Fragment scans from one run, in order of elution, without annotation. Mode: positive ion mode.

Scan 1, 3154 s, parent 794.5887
184.016 100
185.011 8
186.066 5
478.468 7
526.431 27
527.532 11
751.677 5
762.665 15

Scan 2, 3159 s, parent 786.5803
184.073 100
185.077 35
186.078 34
187.081 7
645.485 8

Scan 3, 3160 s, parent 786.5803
184.002 100
185.000 37
186.006 25
645.598 23
743.672 25

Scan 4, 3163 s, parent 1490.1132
732.691 88
746.726 13
758.722 100
772.727 12
915.804 5
941.774 6
1431.218 6

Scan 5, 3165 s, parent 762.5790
184.073 100
185.077 39
186.078 40
187.081 8

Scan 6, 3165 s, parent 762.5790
183.999 100
185.014 43
185.990 39
186.985 10

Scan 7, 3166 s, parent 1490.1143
732.655 51
733.659 87
734.656 35
746.827 9
747.708 11
748.752 7
758.699 60
759.705 100
760.683 48
772.701 6
773.693 12
774.736 7
916.860 4
942.765 5
1433.234 8

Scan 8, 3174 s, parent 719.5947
184.038 100
185.023 27
185.984 9
701.812 12

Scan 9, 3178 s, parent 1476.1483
717.729 60
718.694 54
758.699 95
759.690 82
772.733 9
773.699 10
941.735 92
942.724 100

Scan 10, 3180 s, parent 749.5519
184.021 81
361.326 14
362.293 29
363.348 12
364.404 5
365.448 5
388.338 100
389.302 82
502.543 6
608.708 10
731.650 27

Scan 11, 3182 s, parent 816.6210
184.009 17
605.695 4
629.701 5
630.767 10
631.681 100
675.634 20
718.628 15
758.640 8

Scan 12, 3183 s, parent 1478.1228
720.052 5
720.703 86
734.707 13
758.697 100
772.724 13
903.744 5
941.786 6
1419.209 5

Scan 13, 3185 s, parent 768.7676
183.973 100
184.980 9
186.060 4
625.605 12
626.664 11
627.623 90
670.558 13

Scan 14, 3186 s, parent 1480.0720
720.751 36
721.755 93
722.715 74
723.775 38
734.855 7
735.787 12
736.812 11
758.723 40
759.824 100
760.731 82
761.812 38
772.849 4
773.849 11
774.865 23
904.868 6
906.938 8
943.904 6
1422.374 9

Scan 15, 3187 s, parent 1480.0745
720.712 61
721.668 85
722.667 49
734.693 8
735.698 12
736.692 7
758.680 61
759.704 100
760.781 51
772.638 8
773.709 15
774.691 7
904.779 4
941.904 5
942.818 7
1421.145 8

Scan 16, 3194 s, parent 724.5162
184.030 12
185.047 5
359.331 21
360.324 36
361.329 22
364.335 83
365.337 100
366.334 48
599.620 6
705.675 11
706.645 36

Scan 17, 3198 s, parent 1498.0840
690.697 45
704.720 6
740.726 88
754.840 15
758.745 100
772.828 18
808.740 60
822.895 9
923.847 4
941.930 6
991.906 9
1439.489 6

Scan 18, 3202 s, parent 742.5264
146.982 14
184.073 100
185.077 6
313.273 12
314.277 13
315.280 7
537.486 7
559.469 6
601.509 36

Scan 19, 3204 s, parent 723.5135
184.020 58
185.033 19
186.025 10
359.315 30
360.319 30
362.335 4
364.340 100
365.304 68
598.632 10
599.591 5
704.620 9
705.651 27

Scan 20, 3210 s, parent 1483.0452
308.129 18
314.193 12
599.669 44
600.576 64
601.737 42
721.742 27
722.807 41
723.828 26
724.639 11
739.919 18
740.604 45
741.695 72
742.649 63
743.522 25
759.673 16
760.630 35
761.733 37
762.614 27
776.505 11
793.825 17
882.765 83
908.671 100

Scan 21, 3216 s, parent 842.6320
183.996 13
655.691 11
656.699 16
657.689 100
782.756 4
784.703 5

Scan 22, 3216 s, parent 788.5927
125.000 9
184.073 100
185.077 36
186.078 34
187.081 7

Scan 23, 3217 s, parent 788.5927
184.018 100
184.986 35
185.996 28

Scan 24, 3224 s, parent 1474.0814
690.637 74
691.657 49
704.661 12
705.774 8
784.689 100
785.716 89
798.721 13
799.725 12
967.789 6
968.785 7
1416.217 6

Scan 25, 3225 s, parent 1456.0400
313.291 8
575.632 88
576.645 50
599.641 88
600.633 64
715.733 5
716.677 52
717.642 36
740.610 100
741.667 63

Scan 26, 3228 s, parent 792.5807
184.017 100
184.956 15
550.455 5
551.423 10
650.673 10
651.658 7

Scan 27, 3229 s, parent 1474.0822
690.603 75
704.644 9
784.657 100
798.656 13
967.721 7
1415.160 4

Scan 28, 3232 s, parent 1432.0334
575.605 100
576.618 73
716.566 68
717.606 46

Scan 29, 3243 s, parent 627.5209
269.247 5
270.271 5
339.384 72
340.364 100
341.345 41

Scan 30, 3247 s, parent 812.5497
146.982 21
184.073 100
185.077 7
186.077 5
207.998 6
279.268 6
629.490 20
753.483 24

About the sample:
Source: Papio anubis
Instrument: LTQ Orbitrap Velos (Thermo Scientific)
Preparation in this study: Lipid extraction from fetal left ventricle tissue; nanoACQUITY UPLC HSS T3 reverse-phase column, positive ESI, LTQ Orbitrap Velos, m/z 200-2000.
Material: fetal cardiac tissue
Project: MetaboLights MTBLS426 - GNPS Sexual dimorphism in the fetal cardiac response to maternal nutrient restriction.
